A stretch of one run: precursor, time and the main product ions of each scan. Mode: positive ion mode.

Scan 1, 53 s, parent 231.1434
ProductMz | 231.1427 | 114.0669 | 130.0813 | 148.0798 | 215.0209 | 219.0988 | 185.0914 | 182.0743 | 212.1428 | 167.0225 | 82.0519 | 167.0610 | 186.0533 | 115.0370 | 95.0508 | 143.0232 | 212.0990 | 182.0307
Int. | 999 | 636 | 133 | 96 | 96 | 96 | 93 | 87 | 87 | 84 | 81 | 81 | 81 | 78 | 74 | 74 | 74 | 71

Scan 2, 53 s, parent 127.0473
ProductMz | 127.0479 | 84.9589 | 80.9904 | 102.9716 | 109.0035 | 110.9766 | 113.0165 | 110.0133 | 85.0195
Int. | 999 | 631 | 184 | 143 | 129 | 124 | 110 | 106 | 51

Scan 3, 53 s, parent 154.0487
ProductMz | 154.0499 | 85.0842 | 136.0742 | 97.0648 | 149.9887
Int. | 999 | 76 | 51 | 38 | 34

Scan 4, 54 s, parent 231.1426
ProductMz | 231.1464 | 114.0651 | 126.0525 | 113.0605 | 200.0140 | 150.0705 | 184.0714 | 138.0655 | 85.0253 | 133.0497 | 142.0108 | 167.1049 | 160.0230 | 173.0812 | 130.1078 | 136.0742 | 207.0671 | 195.1494
Int. | 999 | 243 | 212 | 184 | 148 | 120 | 117 | 114 | 108 | 108 | 101 | 101 | 98 | 92 | 83 | 77 | 77 | 74

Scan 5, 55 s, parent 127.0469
ProductMz | 127.0493 | 109.0267 | 115.0142 | 84.9603 | 118.0107 | 110.9747 | 101.0325 | 105.9546 | 116.9729 | 102.9706 | 116.0428 | 99.0037 | 85.9617
Int. | 999 | 179 | 105 | 88 | 69 | 64 | 41 | 40 | 36 | 33 | 31 | 28 | 26

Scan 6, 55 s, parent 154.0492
ProductMz | 154.0487 | 151.0425 | 123.0670 | 131.9771 | 115.0368 | 139.0535 | 146.1671 | 92.9674 | 107.0847 | 134.9455 | 136.0748 | 110.0072 | 113.9572
Int. | 999 | 165 | 120 | 117 | 110 | 100 | 86 | 79 | 76 | 72 | 58 | 55 | 51

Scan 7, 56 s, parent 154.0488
ProductMz | 154.0485 | 130.0733 | 138.0640 | 142.0337 | 126.0526 | 131.9738 | 136.0775 | 136.0316 | 129.0990 | 148.9785 | 138.9753
Int. | 999 | 99 | 99 | 99 | 92 | 92 | 85 | 78 | 64 | 64 | 53

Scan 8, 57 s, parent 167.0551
ProductMz | 167.0567 | 120.0789 | 162.0052 | 150.0547 | 125.9827 | 87.0274 | 135.0508 | 157.0207 | 102.9671 | 149.0241 | 149.0738 | 112.0742 | 85.9604 | 144.9579 | 110.0239 | 87.0444 | 140.0690 | 151.0975
Int. | 999 | 380 | 185 | 178 | 139 | 111 | 101 | 101 | 90 | 90 | 84 | 80 | 77 | 77 | 73 | 70 | 70 | 66

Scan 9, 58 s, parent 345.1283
ProductMz | 141.0653 | 315.0195 | 259.0909 | 327.0145 | 132.0428 | 234.9960 | 255.0523 | 151.0641 | 257.1137 | 178.0859 | 201.0087 | 214.0557 | 329.1980 | 323.0983 | 128.0455 | 167.0024 | 277.1177 | 343.1601
Int. | 999 | 999 | 890 | 890 | 782 | 782 | 782 | 760 | 738 | 717 | 717 | 717 | 717 | 695 | 673 | 673 | 673 | 673

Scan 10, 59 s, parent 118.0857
ProductMz | 118.0862 | 99.0426
Int. | 999 | 131

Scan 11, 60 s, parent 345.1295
ProductMz | 345.1266 | 209.9820 | 163.0760 | 213.1257 | 130.0929 | 242.0934 | 190.0904 | 209.0939 | 222.0262 | 315.0290 | 328.1555 | 303.1307 | 319.0301 | 301.1226 | 327.3102 | 321.2149 | 118.0293 | 154.0474
Int. | 999 | 180 | 136 | 130 | 116 | 113 | 105 | 102 | 102 | 100 | 94 | 91 | 91 | 89 | 89 | 86 | 83 | 83

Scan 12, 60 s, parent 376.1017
ProductMz | 136.0608 | 376.0984 | 168.9712 | 257.0601 | 339.9861 | 215.9772 | 374.1916 | 215.1048 | 219.0307 | 223.0133 | 332.1477 | 279.0669 | 332.0801 | 135.0897 | 146.0619 | 153.0563 | 306.9784 | 143.0119
Int. | 999 | 497 | 94 | 89 | 89 | 84 | 82 | 77 | 77 | 77 | 77 | 73 | 73 | 70 | 70 | 70 | 68 | 66

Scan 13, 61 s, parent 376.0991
ProductMz | 136.0605 | 137.0628 | 294.2150 | 317.0625 | 241.1267 | 168.0800 | 253.0207 | 374.0787 | 200.0916 | 202.0730 | 350.1301 | 95.0849 | 240.1092 | 206.1201 | 113.0609 | 335.1638 | 97.0268 | 156.0729
Int. | 999 | 191 | 152 | 132 | 113 | 98 | 96 | 96 | 90 | 90 | 90 | 84 | 84 | 82 | 79 | 79 | 76 | 76

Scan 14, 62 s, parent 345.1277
ProductMz | 345.1299 | 315.0123 | 255.1013 | 285.0948 | 235.0049 | 343.0944 | 343.1948 | 303.1107 | 155.0777 | 327.1098 | 257.1033 | 281.0375 | 329.1133 | 95.0486 | 169.1322 | 191.1045 | 113.0601 | 128.0287
Int. | 999 | 177 | 140 | 119 | 113 | 113 | 111 | 103 | 97 | 97 | 95 | 95 | 95 | 90 | 87 | 84 | 82 | 82

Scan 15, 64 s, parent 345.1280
ProductMz | 345.1252 | 302.1324 | 327.1224 | 163.0725 | 214.0621 | 128.0692 | 300.1455 | 245.1136 | 343.1308 | 271.0024 | 216.9846 | 337.6641 | 201.0513 | 154.0538 | 218.9047 | 151.0439 | 197.9845 | 229.0541
Int. | 999 | 265 | 241 | 236 | 200 | 188 | 179 | 175 | 175 | 171 | 167 | 151 | 147 | 135 | 135 | 130 | 126 | 126

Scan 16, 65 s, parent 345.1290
ProductMz | 345.1338 | 327.1141 | 242.1009 | 302.1314 | 234.9985 | 231.0882 | 233.2464 | 159.0431 | 343.1036 | 151.0672 | 271.0005 | 343.1458 | 309.0374 | 156.0761 | 254.9861 | 315.0201 | 132.0826 | 153.0582
Int. | 999 | 334 | 293 | 268 | 235 | 215 | 202 | 178 | 178 | 165 | 165 | 165 | 161 | 153 | 145 | 145 | 136 | 128

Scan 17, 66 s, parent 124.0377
ProductMz | 124.0363 | 80.0483 | 84.9595
Int. | 999 | 400 | 260

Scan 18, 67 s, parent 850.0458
ProductMz | 808.0028 | 850.0544 | 809.0005 | 675.9944 | 359.9411 | 543.9606 | 655.9717 | 622.5035 | 239.1056 | 596.4977 | 421.5040 | 576.9347 | 352.1069 | 562.2941 | 360.9164 | 409.0936 | 622.1895 | 329.9774
Int. | 999 | 452 | 279 | 144 | 87 | 85 | 78 | 72 | 70 | 70 | 64 | 64 | 62 | 62 | 54 | 54 | 54 | 52

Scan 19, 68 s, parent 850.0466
ProductMz | 807.9984 | 850.0493 | 523.9594 | 809.0020 | 358.2279 | 451.9542 | 807.9316 | 378.0083 | 246.9189 | 273.0597 | 759.5772 | 138.0500 | 563.9666 | 175.9888 | 610.0994 | 452.0013 | 161.0274 | 245.9369
Int. | 999 | 314 | 108 | 106 | 88 | 73 | 73 | 62 | 60 | 60 | 60 | 57 | 57 | 55 | 55 | 53 | 51 | 47

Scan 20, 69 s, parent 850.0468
ProductMz | 807.9996 | 850.0529 | 809.0010 | 675.9905 | 431.9386 | 195.9862 | 245.9353 | 431.9766 | 805.0739 | 563.9626 | 634.4937 | 779.9493 | 259.9316 | 471.9462 | 715.1193 | 807.7532 | 522.9619 | 193.9982
Int. | 999 | 440 | 180 | 79 | 69 | 58 | 58 | 57 | 57 | 55 | 55 | 55 | 53 | 53 | 53 | 51 | 50 | 48

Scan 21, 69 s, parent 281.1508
ProductMz | 281.1481 | 269.1197 | 217.1064 | 137.0103 | 198.9653 | 191.1168 | 132.0112 | 136.0649 | 201.1264 | 133.0616 | 207.0898 | 274.0280 | 208.0404 | 213.1176 | 176.0641 | 266.1995 | 214.0160 | 222.0182
Int. | 999 | 172 | 163 | 158 | 154 | 145 | 140 | 140 | 136 | 131 | 131 | 127 | 122 | 122 | 118 | 113 | 108 | 108

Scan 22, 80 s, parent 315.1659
ProductMz | 315.1648 | 114.0637 | 149.0599 | 229.1302 | 102.0551 | 105.0300 | 224.0267 | 86.0924 | 172.1083 | 285.1184 | 161.0638 | 279.1003 | 166.0620 | 295.0770 | 155.0706 | 197.1273 | 229.0778 | 181.0145
Int. | 999 | 690 | 430 | 224 | 211 | 197 | 188 | 166 | 157 | 157 | 143 | 130 | 125 | 125 | 121 | 121 | 121 | 116

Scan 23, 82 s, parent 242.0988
ProductMz | 242.0967 | 206.0397 | 210.0495 | 181.0575 | 150.0554 | 183.1479 | 220.9859 | 178.0518 | 227.1100 | 166.0063 | 211.0836 | 213.0301 | 167.0296 | 169.0389 | 177.0351 | 136.0352 | 183.0093 | 217.9711
Int. | 999 | 318 | 129 | 122 | 115 | 112 | 112 | 101 | 101 | 98 | 98 | 98 | 91 | 91 | 91 | 87 | 87 | 87

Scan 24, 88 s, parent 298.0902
ProductMz | 298.0904 | 296.1702 | 192.0294 | 296.1195 | 84.0819 | 244.0582 | 126.0537 | 218.0412 | 262.0759 | 218.0776 | 246.0778 | 294.1760 | 171.0704 | 250.0761 | 142.1091 | 121.0271 | 174.0680 | 259.0710
Int. | 999 | 828 | 747 | 736 | 575 | 535 | 494 | 494 | 494 | 464 | 464 | 454 | 414 | 414 | 404 | 393 | 393 | 384

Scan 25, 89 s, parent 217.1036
ProductMz | 217.1042 | 121.0620 | 198.0741 | 170.0664 | 96.0428 | 84.0855 | 114.0643 | 207.0443 | 144.0277 | 209.1343 | 174.9698 | 215.1256 | 147.1091 | 173.0373 | 91.0518 | 149.0722 | 182.1025 | 113.0715
Int. | 999 | 222 | 112 | 104 | 102 | 97 | 89 | 89 | 83 | 83 | 81 | 81 | 78 | 78 | 73 | 73 | 73 | 70

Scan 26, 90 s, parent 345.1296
ProductMz | 345.1288 | 343.1817 | 343.1045 | 116.0719 | 302.1186 | 343.1463 | 327.1236 | 284.1113 | 207.0484 | 195.0740 | 213.0702 | 165.0776 | 198.0848 | 150.0925 | 282.2065 | 299.1444 | 149.0628 | 335.6820
Int. | 999 | 112 | 103 | 86 | 86 | 78 | 75 | 71 | 62 | 60 | 60 | 57 | 51 | 47 | 47 | 46 | 43 | 43

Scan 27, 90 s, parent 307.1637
ProductMz | 307.1649 | 261.1592 | 305.1547 | 305.1135 | 127.0378 | 124.0435 | 136.0761 | 217.0944 | 288.0979 | 202.0876 | 128.1083 | 204.0996 | 120.0493 | 152.0709 | 132.0838 | 144.0638 | 202.1075 | 287.1094
Int. | 999 | 220 | 134 | 123 | 112 | 102 | 87 | 86 | 84 | 81 | 78 | 78 | 71 | 66 | 65 | 65 | 65 | 65

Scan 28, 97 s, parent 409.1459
ProductMz | 166.0720 | 409.1460 | 407.1552 | 407.1810 | 389.1799 | 391.1647 | 244.0752 | 169.0494 | 150.0560 | 200.1054 | 190.0524 | 148.0721 | 138.0198 | 407.1227 | 152.0727 | 188.0786 | 367.1942 | 114.0544
Int. | 999 | 726 | 249 | 231 | 121 | 108 | 92 | 89 | 85 | 85 | 84 | 76 | 74 | 74 | 72 | 72 | 66 | 63

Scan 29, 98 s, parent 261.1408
ProductMz | 132.1006 | 188.0734 | 130.0464 | 146.0633 | 86.0980 | 84.0438 | 131.0530 | 189.0732 | 202.0967 | 203.0939 | 242.1013 | 114.0566 | 174.0866 | 242.1466 | 254.0979 | 189.1157 | 243.0864 | 154.0586
Int. | 999 | 889 | 731 | 645 | 503 | 496 | 480 | 480 | 480 | 480 | 480 | 456 | 456 | 425 | 425 | 385 | 385 | 378

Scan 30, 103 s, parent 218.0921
ProductMz | 218.0899 | 194.1134 | 84.0815 | 154.1224 | 133.0498 | 81.9086 | 196.1189 | 148.0704 | 175.1228 | 176.0407 | 189.1041 | 191.0784 | 199.1397 | 143.1142 | 117.0685 | 121.0697 | 171.1330 | 210.0885
Int. | 999 | 96 | 93 | 91 | 90 | 80 | 68 | 64 | 54 | 52 | 52 | 52 | 52 | 51 | 47 | 47 | 46 | 46

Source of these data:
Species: Mus musculus
Mass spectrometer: maXis
Preparation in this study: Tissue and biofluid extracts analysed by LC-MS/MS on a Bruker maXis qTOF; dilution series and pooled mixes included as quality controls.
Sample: treatment: saline, Streptococcus; material: feces
Dataset: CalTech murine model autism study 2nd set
